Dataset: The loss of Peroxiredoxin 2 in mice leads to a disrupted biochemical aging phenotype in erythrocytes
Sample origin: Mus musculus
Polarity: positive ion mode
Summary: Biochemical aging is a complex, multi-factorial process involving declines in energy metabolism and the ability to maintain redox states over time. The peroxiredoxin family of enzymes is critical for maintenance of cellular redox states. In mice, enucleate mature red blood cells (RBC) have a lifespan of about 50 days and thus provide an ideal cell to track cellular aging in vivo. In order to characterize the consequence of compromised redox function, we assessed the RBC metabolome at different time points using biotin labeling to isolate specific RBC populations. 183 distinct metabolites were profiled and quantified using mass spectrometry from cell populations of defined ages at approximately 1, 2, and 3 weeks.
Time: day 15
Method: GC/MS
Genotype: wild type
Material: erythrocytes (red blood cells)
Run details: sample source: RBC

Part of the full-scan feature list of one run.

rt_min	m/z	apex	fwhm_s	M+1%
15.77	430.1	7.9e4	3	-
15.78	222.5	6.1e4	3	-
15.78	97.0	9.9e4	1	-
15.78	165.1	6.3e4	2	-
15.79	249.0	1.1e5	1	-
15.79	324.2	6.6e4	3	-
15.79	135.3	6.2e4	2	-
15.79	72.1	9.8e4	2	-
15.79	401.1	9.5e4	2	-
15.80	72.4	2.0e5	3	-
15.80	204.9	1.2e5	5	-
15.80	134.0	9.8e4	3	-
15.80	162.7	7.8e4	3	-
15.80	190.3	7.0e4	3	-
15.80	326.7	1.9e5	2	-
15.80	328.1	7.8e4	1	-
15.80	251.1	7.2e4	2	-
15.80	118.2	6.1e4	2	-
15.80	269.0	7.8e4	3	-
15.80	253.1	7.1e4	2	-
15.80	278.8	6.7e4	2	-
15.81	325.0	2.0e5	1	-
15.81	313.3	6.5e4	1	-
15.82	130.8	1.2e5	1	-
15.82	249.1	1.1e5	4	-
15.82	428.6	7.9e4	4	-
15.83	129.0	8.6e4	1	-
15.83	237.2	7.9e4	1	-
15.84	221.1	2.1e5	3	-
15.84	279.9	9.6e4	5	-
15.85	95.6	1.5e5	1	-
15.85	210.1	7.2e4	3	-
15.85	133.5	7.1e4	2	-
15.86	280.4	1.2e5	3	-
15.86	326.1	9.1e4	4	-
15.86	118.6	8.3e4	2	-
15.86	132.3	7.8e4	2	-
15.86	57.1	6.1e4	1	-
15.86	343.1	1.3e5	4	30
15.87	310.7	1.1e5	2	-
15.87	179.0	7.2e4	1	-
15.88	149.1	1.0e5	5	-
15.88	129.1	8.7e4	3	-
15.89	146.2	8.2e4	3	-
15.89	95.3	8.0e4	1	-
15.89	195.1	7.0e4	3	-
15.89	284.3	8.0e4	3	-
15.90	266.5	1.1e5	1	-
15.90	135.2	9.4e4	4	-
15.90	313.2	7.1e4	2	-
15.90	204.2	8.3e4	2	-
15.90	131.2	8.0e4	2	-
15.90	134.0	6.6e4	2	-
15.90	265.9	6.2e4	4	-
15.90	430.4	7.0e4	2	-
15.91	326.2	1.1e5	3	-
15.91	312.3	8.3e4	4	-
15.91	177.2	8.2e4	2	-
15.91	206.0	2.3e5	8	-
15.91	192.1	1.3e5	10	-
15.92	415.4	9.8e4	1	-
15.92	163.0	7.1e4	2	-
15.92	119.0	6.5e4	2	-
15.92	355.1	1.7e5	7	-
15.92	71.2	6.0e4	4	-
15.92	220.2	6.6e4	2	-
15.93	489.1	6.4e4	1	-
15.93	77.0	7.5e4	7	-
15.93	57.0	6.8e4	2	-
15.94	160.8	6.0e4	2	-
15.94	117.1	9.4e4	1	-
15.94	325.9	7.4e4	3	-
15.94	57.4	7.3e4	2	-
15.95	131.2	7.7e4	4	-
15.96	97.0	8.7e4	3	-
15.96	197.2	7.0e4	2	-
15.96	279.2	6.6e4	2	-
15.96	268.1	6.4e4	5	-
15.96	71.6	6.5e4	2	-
15.96	329.0	6.3e4	3	-
15.97	195.3	6.8e4	1	-
15.97	280.5	2.1e5	2	-
15.97	297.2	1.4e5	1	18
15.97	135.1	1.3e5	3	-
15.98	134.0	1.0e5	1	-
15.98	279.5	6.5e4	2	-
15.98	204.6	8.3e4	4	-
15.99	354.8	9.2e4	3	-
15.99	160.8	7.3e4	2	-
15.99	431.2	7.1e4	3	19
15.99	266.1	6.3e4	5	-
15.99	103.0	6.1e4	4	-
15.99	55.1	9.0e4	3	-
15.99	190.1	8.2e4	2	-
15.99	135.0	1.1e5	1	-
15.99	430.2	6.9e4	4	-
15.99	356.3	6.8e4	1	-
15.99	328.0	6.7e4	7	-
16.00	219.2	6.8e4	2	-
16.01	205.5	2.5e5	3	-
16.01	72.1	1.2e5	8	-
16.01	326.2	1.0e5	3	-
16.01	119.1	8.2e4	2	-
16.01	339.3	8.0e4	3	-
16.01	264.6	6.0e4	6	-
16.02	267.1	1.8e5	16	-
16.02	190.6	1.7e5	1	-
16.02	191.3	1.4e5	1	-
16.02	116.9	1.1e5	6	-
16.02	279.3	9.2e4	1	-
16.02	95.3	6.0e4	1	-
16.02	78.1	6.8e4	2	-
16.02	204.1	9.4e4	4	-
16.02	269.1	7.0e4	1	-
16.02	220.4	6.8e4	2	-
16.03	205.0	1.0e5	4	-
16.03	210.1	8.6e4	5	-
16.03	96.8	8.0e4	6	-
16.04	177.0	1.1e5	4	-
16.04	95.2	7.3e4	3	-
16.04	354.4	6.5e4	3	-
16.04	253.0	6.0e4	2	-
16.05	295.1	7.5e4	1	-
16.05	129.3	6.1e4	2	-
16.05	252.1	6.1e4	2	-
16.06	92.3	7.1e4	2	-
16.06	148.1	1.2e5	6	-
16.06	57.1	6.2e4	1	-
16.06	357.2	6.2e4	1	-
16.06	115.2	6.1e4	2	-
16.07	59.1	8.4e4	4	-
16.07	253.3	6.3e4	1	-
16.07	211.3	6.5e4	2	-
16.07	251.1	7.2e4	2	-
16.07	71.9	6.5e4	2	-
16.08	131.1	7.5e4	3	-
16.09	266.9	1.3e5	2	-
16.09	76.8	7.1e4	4	-
16.09	329.1	6.1e4	3	-
16.09	115.0	7.5e4	1	-
16.09	325.0	1.7e5	3	-
16.09	205.0	1.0e5	3	-
16.09	89.1	7.3e4	1	-
16.10	78.0	5.9e4	3	-
16.10	295.0	6.7e4	1	-
16.11	130.6	7.2e4	1	-
16.11	176.1	6.7e4	1	-
16.12	206.0	2.5e5	1	-
16.12	430.2	7.2e4	5	-
16.12	81.2	6.7e4	1	-
16.12	146.6	1.9e5	1	-
16.12	249.0	9.7e4	1	-
16.13	355.1	1.9e5	10	37
16.13	95.3	8.8e4	2	-
16.14	325.9	1.1e5	3	-
16.14	268.2	7.2e4	1	-
16.14	265.0	1.5e5	5	-
16.14	204.4	9.2e4	6	-
16.14	328.1	8.2e4	5	-
16.15	266.2	7.1e4	3	-
16.15	205.7	1.6e5	2	-
16.15	119.0	1.2e5	1	-
16.15	431.2	7.4e4	2	-
16.15	223.1	7.0e4	1	-
16.15	76.3	5.9e4	3	-
16.16	340.6	1.6e5	2	-
16.16	253.1	6.6e4	1	-
16.17	77.0	7.6e4	4	-
16.17	71.5	6.3e4	2	-
16.17	339.3	6.0e4	3	-
16.17	251.1	8.4e4	3	-
16.18	132.9	2.3e5	1	-
16.18	165.1	5.9e4	2	-
16.18	72.2	1.8e5	2	-
16.19	269.2	7.1e4	2	-
16.19	328.9	6.6e4	1	-
16.19	428.4	6.4e4	2	-
16.19	355.5	1.1e5	3	-
16.19	194.1	6.7e4	3	-
16.20	204.3	8.4e4	1	-
16.21	414.8	7.3e4	2	25
16.21	205.3	1.2e5	3	-
16.21	190.1	6.8e4	2	-
16.21	219.1	6.0e4	2	-
16.22	428.9	1.4e5	4	-
16.23	342.1	1.6e5	6	-
16.23	210.1	9.6e4	3	-
16.23	134.0	7.9e4	2	-
16.23	399.0	6.3e4	1	-
16.23	250.6	6.3e4	2	-
16.23	253.1	6.0e4	2	-
16.24	204.7	1.0e5	9	-
16.24	96.7	1.0e5	3	-
16.24	134.9	8.5e4	8	-
16.24	354.8	1.3e5	1	-
16.24	266.8	1.3e5	1	-
16.24	356.0	1.0e5	1	-
16.26	284.1	8.3e4	2	-
16.26	431.1	6.7e4	2	-
16.26	344.1	6.4e4	6	32
16.26	146.1	8.1e4	3	-
16.27	341.8	1.6e5	1	-
16.27	81.2	7.6e4	1	-
16.27	149.1	9.7e4	2	-
16.27	279.1	5.9e4	2	-
16.27	357.0	5.9e4	2	-
16.28	429.2	1.7e5	3	-
16.28	220.8	6.7e4	1	-
16.29	205.3	1.5e5	2	-
16.29	430.2	8.2e4	2	-
16.29	249.2	7.7e4	3	-
16.29	269.2	7.2e4	2	-
16.29	145.7	6.5e4	2	-
16.29	71.5	6.5e4	4	-
16.30	266.2	6.9e4	4	-
16.30	134.3	6.4e4	2	-
16.30	202.7	6.1e4	1	-
16.30	96.1	2.3e5	6	-
16.30	324.7	9.4e4	2	-
16.31	72.1	1.4e5	3	-
16.31	284.9	6.9e4	1	-
16.31	197.3	6.1e4	2	-
16.31	165.2	6.1e4	1	14
16.32	248.8	9.8e4	2	29
16.32	284.1	7.8e4	4	-
16.32	195.1	6.5e4	10	-
16.32	66.2	6.1e4	1	-
16.33	133.9	6.6e4	2	-
16.33	102.9	6.3e4	2	-
16.33	190.6	1.5e5	3	-
16.33	97.2	7.5e4	1	-
16.34	145.2	7.0e4	2	-
16.34	204.4	7.1e4	2	-
16.34	222.2	6.4e4	6	-
16.34	203.3	7.9e4	3	-
16.34	416.2	7.2e4	6	-
16.34	194.3	5.9e4	4	-
16.35	251.0	9.1e4	4	-
16.35	356.2	7.8e4	2	-
16.36	59.1	1.0e5	4	-
16.36	326.2	8.4e4	3	-
16.36	163.0	7.1e4	4	-
16.37	133.1	2.4e5	11	-
16.37	249.1	1.3e5	3	18
16.37	103.2	8.2e4	3	-
16.37	354.1	6.7e4	2	-
16.37	324.5	6.1e4	1	-
16.37	194.0	6.1e4	1	-
16.38	55.1	1.1e5	2	-
16.38	67.1	8.3e4	2	-
16.38	83.1	7.4e4	2	-
16.38	84.2	6.2e4	1	-
16.38	280.2	2.2e5	1	-
16.38	310.3	1.9e5	2	-
16.38	415.2	1.0e5	1	-
16.38	269.2	7.6e4	1	-
16.38	71.1	7.5e4	2	-
16.38	81.0	7.3e4	3	-
16.38	344.2	6.8e4	2	-
16.38	69.0	6.1e4	3	-
16.39	129.2	2.4e5	2	-
16.39	133.3	1.5e5	2	-
16.39	57.1	9.7e4	2	-
16.39	266.3	8.1e4	4	-
16.39	95.1	7.9e4	5	-
16.39	223.3	7.5e4	2	-
16.39	279.4	7.4e4	3	-
16.39	210.1	7.0e4	4	-
16.39	56.1	6.8e4	2	-
16.39	129.9	6.6e4	1	-
16.39	323.3	6.2e4	2	-
16.39	205.0	1.5e5	7	-
16.39	145.8	1.1e5	2	-
16.40	221.9	6.1e4	3	-
16.41	146.2	1.3e5	2	-
16.41	135.2	9.7e4	7	-
16.41	190.7	1.9e5	1	-
16.41	309.1	1.1e5	1	-
16.41	97.1	1.0e5	3	-
16.41	415.3	1.0e5	2	-
16.41	179.2	8.8e4	3	-
16.41	203.1	7.2e4	2	-
16.42	399.1	6.1e4	4	-
16.42	311.0	7.3e4	2	-
16.42	344.6	6.0e4	2	-
16.43	177.1	9.3e4	4	-
16.43	429.2	1.7e5	3	-
16.43	131.2	6.9e4	2	-
16.43	223.2	5.9e4	3	-
16.44	132.2	1.1e5	2	-
16.44	189.1	6.0e4	2	-
16.45	204.4	9.4e4	4	-
16.45	163.1	7.6e4	1	-
16.45	356.1	8.6e4	3	-
16.45	119.1	6.6e4	1	-
16.45	93.2	6.2e4	2	-
16.46	192.2	1.7e5	2	-
16.46	132.6	1.4e5	2	-
16.46	340.1	9.4e4	1	-
16.46	203.4	7.3e4	2	-
16.46	325.3	1.4e5	2	-
16.46	195.1	6.9e4	2	-
16.47	210.1	6.7e4	2	-
16.47	431.1	6.6e4	1	-
16.48	269.0	7.1e4	1	-
16.48	145.6	7.0e4	2	-
16.48	134.0	6.0e4	3	-
16.49	253.2	6.9e4	2	-
16.49	197.2	6.5e4	1	-
16.49	416.0	6.2e4	3	-
16.49	72.1	1.3e5	5	-
16.49	206.0	2.4e5	5	-
16.49	284.1	8.7e4	2	-
16.49	117.1	8.7e4	6	-
16.50	78.1	8.6e4	3	-
16.50	71.4	7.1e4	6	-
16.51	59.1	1.3e5	2	-
16.51	415.0	1.2e5	2	-
16.51	149.1	8.8e4	7	-
16.51	133.5	1.0e5	2	-
16.52	401.1	8.3e4	2	-
16.52	97.0	7.4e4	6	-
16.52	326.0	1.1e5	5	-
16.52	219.3	5.9e4	1	-
16.53	77.1	8.9e4	2	-
16.53	211.3	7.6e4	1	-
16.53	118.8	7.2e4	3	-
16.53	221.2	1.9e5	17	-
16.53	162.9	6.9e4	3	-
16.54	295.2	5.9e4	3	27
16.54	72.1	1.2e5	1	-
16.54	204.0	7.1e4	4	-
16.54	264.5	7.0e4	1	-
16.54	79.1	6.3e4	2	-
16.54	95.3	5.9e4	1	-
16.54	343.4	8.2e4	2	-
16.54	251.0	7.2e4	1	-
16.54	176.6	6.4e4	2	-
16.55	149.4	7.6e4	2	-
16.55	416.1	6.3e4	2	-
16.55	253.1	6.1e4	3	-
16.55	415.0	8.6e4	2	-
16.55	145.1	6.4e4	2	-
16.56	431.2	6.0e4	2	-
16.56	206.2	2.8e5	3	-
16.56	355.2	1.5e5	3	-
16.56	58.2	6.5e4	1	-
16.56	119.1	9.7e4	2	-
16.57	430.1	8.4e4	1	-
16.57	190.3	1.2e5	6	-
16.58	489.4	6.0e4	1	-
16.58	340.6	1.3e5	1	-
16.58	205.6	2.0e5	4	-
16.58	325.9	8.8e4	2	-
16.58	195.1	7.3e4	2	-
16.58	118.7	7.2e4	2	-
16.59	72.4	1.4e5	3	-
16.59	131.1	6.1e4	3	-
16.59	280.5	1.8e5	2	-
16.60	204.7	9.8e4	3	-
16.60	204.0	1.0e5	2	-
16.60	415.2	8.1e4	1	-
16.60	340.1	7.0e4	2	-
16.61	279.3	9.8e4	2	-
16.61	401.3	6.0e4	2	-
16.62	326.0	8.5e4	2	-
16.62	356.2	7.4e4	1	-
16.62	266.1	6.7e4	2	-
16.62	269.2	6.0e4	1	-
16.63	132.7	1.8e5	1	-
16.63	251.0	1.1e5	2	-
16.63	96.9	1.1e5	4	-
16.63	178.1	7.7e4	2	-
16.63	203.1	6.4e4	2	-
16.63	324.2	5.9e4	4	-
16.63	266.7	1.0e5	1	-
16.63	267.8	7.7e4	3	-
16.63	145.5	6.7e4	3	-
16.63	55.0	6.1e4	3	-
16.63	116.8	5.9e4	2	-
16.63	119.0	9.6e4	5	-
16.63	176.8	8.5e4	1	-
16.63	329.0	6.5e4	1	-
16.63	115.1	6.0e4	3	-
16.64	249.1	1.1e5	6	-
16.64	280.0	7.8e4	1	-
16.64	95.3	7.7e4	2	-
16.64	205.8	1.9e5	3	-
16.65	135.1	1.1e5	2	-
16.65	134.2	6.5e4	7	-
16.65	415.1	1.0e5	5	30
16.65	431.2	7.3e4	4	-
16.66	205.3	1.6e5	3	-
16.66	131.0	6.1e4	2	-
16.67	328.0	8.6e4	4	-
16.67	265.1	1.4e5	4	-
16.67	59.1	9.0e4	5	-
16.67	340.2	8.5e4	3	-
16.67	428.7	7.1e4	2	-
16.68	95.7	1.1e5	2	-
